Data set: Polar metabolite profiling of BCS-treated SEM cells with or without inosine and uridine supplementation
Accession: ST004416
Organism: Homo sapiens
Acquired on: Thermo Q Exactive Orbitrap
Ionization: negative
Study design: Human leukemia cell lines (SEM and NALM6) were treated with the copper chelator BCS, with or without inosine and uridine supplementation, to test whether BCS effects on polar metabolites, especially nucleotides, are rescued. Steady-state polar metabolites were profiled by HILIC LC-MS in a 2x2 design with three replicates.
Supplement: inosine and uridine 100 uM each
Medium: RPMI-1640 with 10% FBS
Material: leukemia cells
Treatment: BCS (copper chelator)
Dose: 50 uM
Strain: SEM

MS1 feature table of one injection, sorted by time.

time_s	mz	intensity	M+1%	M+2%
455	292.072	1.5e6	11	41
455	307.031	1.7e5	-	-
456	242.080	1.4e6	-	-
456	390.036	1.3e6	-	-
456	216.994	1.1e6	-	-
456	112.989	1.0e6	-	-
456	319.031	7.8e5	-	-
456	329.032	7.6e5	-	-
456	92.928	7.1e5	-	-
456	324.065	5.4e5	-	-
456	174.963	5.4e5	-	-
456	187.026	5.4e5	-	-
456	371.047	4.0e5	-	-
456	86.000	3.8e5	-	-
456	222.992	3.8e5	-	-
456	217.030	3.6e5	-	-
456	423.058	3.0e5	-	-
456	246.020	2.5e5	-	-
456	137.026	1.7e5	-	-
458	231.062	5.7e5	-	-
458	123.063	5.4e5	-	-
458	396.970	4.4e5	-	-
458	158.995	3.7e5	-	-
458	73.029	2.7e5	-	-
458	131.025	2.2e5	-	-
458	177.041	1.9e5	-	-
459	247.046	1.2e6	-	-
459	160.993	7.0e5	-	-
459	155.036	5.7e5	-	-
459	175.010	4.7e5	-	-
459	134.866	4.6e5	-	-
459	201.018	4.2e5	-	-
459	328.036	3.2e5	-	-
459	178.976	3.1e5	-	-
459	515.088	3.0e5	-	-
459	234.062	2.6e5	-	-
459	335.027	2.1e5	-	-
460	210.983	1.6e6	-	-
460	144.970	1.0e6	-	-
460	215.033	8.1e5	-	-
460	196.987	7.1e5	-	-
460	244.023	6.8e5	-	-
460	215.057	6.5e5	-	-
460	86.001	5.4e5	-	-
460	272.089	4.9e5	-	-
460	217.036	4.0e5	-	-
460	246.026	2.7e5	-	-
460	179.020	2.5e5	-	-
460	278.002	2.3e5	-	-
461	112.989	1.4e6	-	-
461	278.998	1.3e6	-	-
461	118.052	1.1e6	-	-
461	219.051	8.6e5	-	-
461	132.869	7.2e5	-	-
461	233.067	6.2e5	-	-
461	201.041	5.9e5	-	-
461	124.989	5.3e5	-	-
461	371.083	3.3e5	-	-
461	245.007	3.2e5	-	-
461	291.072	3.0e5	-	-
461	214.013	2.9e5	-	-
461	368.088	2.8e5	-	-
461	117.009	2.7e5	-	-
461	285.025	2.5e5	-	-
462	226.013	1.6e6	16	36
462	391.088	1.0e6	-	-
462	334.076	1.0e6	-	-
462	275.041	6.1e5	-	-
462	401.057	5.7e5	-	-
462	94.925	5.1e5	-	-
462	185.988	4.6e5	-	-
462	380.064	3.6e5	-	-
462	269.014	3.6e5	-	-
462	246.057	3.4e5	-	-
462	134.896	3.4e5	-	-
462	207.051	3.1e5	-	-
462	279.072	2.9e5	-	-
462	207.015	2.9e5	-	-
462	578.949	2.8e5	-	-
462	199.026	2.7e5	-	-
462	116.984	2.3e5	-	-
462	162.840	2.3e5	-	-
462	345.067	2.3e5	-	-
462	379.088	2.2e5	-	-
462	230.998	2.0e5	-	-
462	381.031	2.0e5	-	-
463	357.068	1.1e6	-	-
463	201.052	7.1e5	-	-
463	175.038	6.3e5	-	-
463	409.099	5.3e5	-	-
464	235.046	1.1e6	-	-
464	369.084	9.6e5	-	-
464	165.036	5.6e5	-	-
464	183.007	4.8e5	-	-
464	209.990	4.1e5	-	-
464	395.064	4.0e5	-	-
464	223.000	4.0e5	-	-
464	382.965	3.6e5	-	-
466	308.067	1.1e6	-	-
466	174.965	1.1e6	-	-
466	237.062	4.1e5	-	-
466	160.843	3.5e5	-	-
466	392.091	2.0e5	-	-
466	246.020	1.9e5	-	-
466	275.013	1.7e5	-	-
467	348.062	1.3e6	-	-
467	125.026	6.8e5	-	-
467	175.090	5.5e5	-	-
467	193.036	3.0e5	-	-
467	382.080	2.8e5	-	-
467	152.997	1.8e5	-	-
468	336.062	1.4e6	-	-
468	382.067	5.0e5	-	-
468	367.070	2.7e5	-	-
468	163.062	2.4e5	-	-
468	576.031	2.3e5	-	-
468	177.041	2.1e5	-	-
468	118.016	1.4e5	-	-
469	402.013	4.9e5	-	-
469	266.060	4.1e5	-	-
469	698.081	3.9e5	-	-
469	396.970	3.7e5	-	-
469	243.051	2.0e5	-	-
469	335.079	1.8e5	-	-
469	291.969	1.8e5	-	-
469	363.093	1.8e5	-	-
469	128.984	1.2e5	-	-
469	199.171	1.1e5	-	-
470	346.056	1.1e6	14	-
470	255.992	1.1e6	-	-
470	439.090	7.2e5	-	-
470	197.809	6.8e5	-	-
470	381.084	5.2e5	-	-
470	168.044	4.4e5	-	-
470	465.069	4.3e5	-	-
470	199.806	3.4e5	-	-
470	256.949	3.3e5	-	-
470	138.016	2.0e5	-	-
470	171.007	1.9e5	-	-
470	448.019	1.8e5	-	-
471	332.075	5.8e5	-	-
471	195.812	5.1e5	-	-
471	212.003	4.4e5	-	-
471	432.024	4.2e5	-	-
471	495.079	4.2e5	-	-
471	166.016	2.4e5	-	-
471	437.074	2.4e5	-	-
471	272.944	2.3e5	-	-
471	254.951	2.3e5	-	-
471	270.946	2.1e5	-	-
471	564.952	2.0e5	-	-
471	226.939	2.0e5	-	-
471	421.079	1.6e5	-	-
471	256.236	1.6e5	-	-
471	248.973	1.1e5	-	-
472	331.048	5.1e5	-	-
472	139.986	2.5e5	-	-
472	343.042	1.2e5	-	-
474	383.985	6.0e5	20	-
474	460.078	2.6e5	-	-
474	483.079	2.0e5	-	-
474	222.765	1.9e5	-	-
474	367.974	1.8e5	-	-
474	92.047	1.8e5	-	-
474	467.085	1.6e5	-	-
474	137.008	1.5e5	-	-
474	137.037	1.0e5	-	-
475	461.074	9.2e5	-	-
475	157.125	2.3e5	-	-
475	379.032	2.3e5	-	-
475	409.079	1.5e5	-	-
475	427.054	1.5e5	-	-
475	131.000	1.3e5	-	-
475	127.041	1.1e5	-	-
475	343.028	1.1e5	-	-
475	389.072	8.1e4	-	-
476	419.064	4.9e5	-	-
476	166.055	2.9e5	-	-
476	417.048	2.8e5	-	-
476	110.992	2.6e5	-	-
476	308.981	2.2e5	-	-
476	494.082	1.5e5	-	-
476	513.090	1.5e5	-	-
476	253.057	1.3e5	-	-
476	305.032	1.1e5	-	-
477	563.949	5.8e5	-	-
477	167.000	2.8e5	-	-
477	453.088	1.9e5	-	-
477	234.981	1.8e5	-	-
478	662.103	1.5e6	24	-
478	335.062	1.1e6	-	-
478	540.053	9.1e5	19	-
478	389.053	2.6e5	-	-
478	264.072	2.1e5	-	-
478	462.077	1.9e5	-	-
478	312.172	1.7e5	-	-
478	143.109	1.2e5	-	-
478	112.005	9.9e4	-	-
478	488.073	8.3e4	-	-
479	151.005	1.1e6	-	-
479	127.053	8.1e5	-	-
479	121.031	3.3e5	-	-
479	136.042	2.2e5	-	-
479	441.088	2.1e5	-	-
479	316.035	1.5e5	-	-
479	106.997	1.2e5	-	-
481	449.074	1.0e6	-	-
481	346.046	6.0e5	-	-
481	407.063	5.7e5	-	-
481	445.043	5.2e5	-	-
481	287.041	4.6e5	-	-
481	317.032	4.3e5	-	-
481	433.043	3.4e5	-	-
481	448.078	3.3e5	-	-
481	146.047	2.7e5	-	-
481	95.980	1.9e5	-	-
481	471.099	1.6e5	-	-
482	429.048	1.2e6	45	-
482	201.022	1.0e6	-	-
482	408.059	9.6e5	-	-
482	392.052	7.3e5	-	-
482	479.084	7.2e5	-	-
482	165.020	5.6e5	-	-
482	428.052	5.1e5	-	-
482	349.042	4.7e5	-	-
482	199.983	4.3e5	-	-
482	619.098	4.0e5	-	-
482	295.067	3.7e5	-	-
482	76.970	3.7e5	-	-
482	98.025	2.1e5	-	-
483	363.057	1.3e6	-	-
483	838.139	1.1e6	-	-
483	421.062	8.6e5	-	-
483	386.065	6.7e5	24	-
483	197.008	5.7e5	-	-
484	89.024	1.5e6	-	-
484	607.938	1.3e6	-	-
484	369.056	7.9e5	-	-
485	570.998	1.2e6	-	-
485	189.005	8.7e5	-	-
485	255.233	8.7e5	-	-
485	392.064	5.8e5	-	-
485	277.943	5.5e5	-	-
486	437.019	1.1e6	-	-
489	176.091	1.1e6	-	-
489	535.074	7.6e5	-	-
489	139.005	5.7e5	-	-
490	389.013	1.5e6	-	-
490	126.004	1.4e6	-	-
490	175.316	1.0e6	-	-
490	125.012	8.8e5	-	-
491	174.734	1.2e6	-	-
491	501.215	1.2e6	-	-
492	117.009	1.7e6	-	-
493	353.993	1.2e6	-	-
494	174.780	1.3e6	-	-
494	311.169	1.1e6	-	-
497	393.013	1.5e6	-	-
497	409.099	1.0e6	-	-
499	487.200	1.6e6	-	-
500	73.029	1.5e6	-	-
500	72.993	9.7e5	-	-
501	190.037	1.5e6	-	-
501	139.005	8.5e5	-	-
504	128.008	8.6e5	-	-
504	84.993	7.5e5	-	-
505	176.136	1.2e6	-	-
505	389.013	1.1e6	-	-
506	174.781	1.5e6	-	-
506	88.012	1.0e6	-	-
507	732.139	7.6e5	-	-
508	174.734	9.4e5	-	-
509	391.088	1.0e6	-	-
509	175.080	9.9e5	-	-
509	354.064	8.9e5	-	-
509	131.047	5.8e5	-	-
512	358.091	1.4e6	-	-
513	893.225	9.3e5	-	-
513	219.052	7.7e5	-	-
513	176.091	7.5e5	-	-
513	102.056	5.9e5	-	-
513	82.006	5.2e5	-	-
516	390.082	1.5e6	-	-
516	175.060	9.3e5	-	-
516	214.049	8.4e5	-	-
516	174.986	6.1e5	-	-
516	122.026	5.3e5	-	-
517	185.987	7.8e5	-	-
517	394.068	6.3e5	-	-
517	168.044	5.6e5	-	-
518	174.975	7.0e5	-	-
518	189.005	6.9e5	-	-
518	251.041	6.6e5	-	-
518	334.076	6.1e5	-	-
518	451.090	5.3e5	-	-
518	393.068	4.1e5	-	-
520	261.061	8.2e5	-	-
520	293.052	5.3e5	-	-
520	170.010	5.3e5	-	-
520	374.054	4.5e5	-	-
520	177.041	4.4e5	-	-
520	187.026	4.3e5	-	-
521	325.184	8.7e5	-	-
521	686.124	7.8e5	-	-
521	287.041	6.9e5	-	-
521	197.008	6.8e5	-	-
521	104.036	6.4e5	-	-
521	74.025	4.6e5	-	-
521	435.061	3.1e5	-	-
522	573.031	1.3e6	-	-
522	407.063	8.8e5	-	-
522	507.080	6.1e5	-	-
522	551.069	4.8e5	-	-
522	390.048	4.2e5	-	-
522	233.031	3.9e5	-	-
523	124.000	9.0e5	-	-
523	396.998	8.7e5	-	-
523	272.089	4.5e5	-	-
523	138.987	4.3e5	-	-
523	425.085	3.6e5	-	-
524	155.994	1.4e6	-	-
524	261.073	1.3e6	-	-
524	244.059	1.1e6	-	-
524	525.036	5.3e5	-	-
524	467.085	4.1e5	-	-
524	332.075	2.6e5	-	-
524	108.043	1.9e5	-	-
525	265.056	1.3e6	-	-
525	431.077	2.9e5	-	-
525	197.058	2.9e5	-	-
525	243.014	2.7e5	-	-
525	362.993	2.3e5	-	-
526	349.042	8.7e5	34	-
526	523.074	8.1e5	-	-
526	98.967	2.7e5	-	-
526	326.188	2.5e5	-	-
526	569.013	2.1e5	-	-
528	175.090	1.2e6	-	-
528	570.998	8.5e5	-	-
528	137.042	8.3e5	-	-
528	78.959	7.2e5	-	-
528	675.072	7.2e5	37	-
528	132.032	6.1e5	-	-
528	346.046	4.0e5	-	-
528	321.083	2.5e5	-	-
528	95.980	1.9e5	-	-
528	530.104	1.9e5	-	-
529	566.979	6.0e5	-	-
529	355.024	5.9e5	-	-
529	397.964	3.6e5	-	-
529	317.032	3.1e5	-	-
529	405.067	2.4e5	-	-
529	475.066	2.3e5	-	-
530	489.069	9.3e5	-	-
530	339.200	5.6e5	-	-
530	235.046	3.5e5	-	-
530	345.058	2.9e5	-	-
530	98.025	2.9e5	-	-
530	152.036	2.8e5	-	-
530	357.027	2.2e5	-	-
531	343.020	1.1e6	-	-
531	363.057	8.8e5	-	-
531	335.062	7.9e5	-	-
531	377.042	6.4e5	-	-
531	283.264	5.4e5	-	-
531	487.200	5.4e5	-	-
531	320.062	4.3e5	-	-
531	619.098	4.2e5	-	-
531	259.984	3.9e5	-	-
531	364.991	3.6e5	-	-
531	322.980	3.1e5	-	-
531	331.031	2.4e5	-	-
531	426.938	2.4e5	-	-
531	706.139	2.2e5	-	-
532	453.088	7.0e5	-	-
532	477.069	4.5e5	-	-
532	167.990	3.9e5	-	-
532	393.035	3.8e5	-	-
532	206.031	3.0e5	-	-
532	389.013	2.9e5	-	-
532	697.053	2.7e5	-	-
532	377.072	2.6e5	-	-
533	460.078	5.5e5	-	-
533	369.020	5.1e5	-	-
533	175.059	3.1e5	-	-
533	308.981	2.5e5	-	-
533	218.031	2.4e5	-	-
533	174.995	2.3e5	-	-
535	89.024	1.6e6	-	-
535	201.022	1.0e6	-	-
535	275.041	9.2e5	-	-
535	229.036	3.1e5	-	-
535	116.984	2.1e5	-	-
535	200.987	2.0e5	-	-
535	502.219	1.9e5	-	-
536	320.034	3.6e5	-	-
536	389.053	2.6e5	-	-
536	297.153	2.6e5	-	-
536	394.951	2.4e5	-	-
536	329.051	2.1e5	-	-
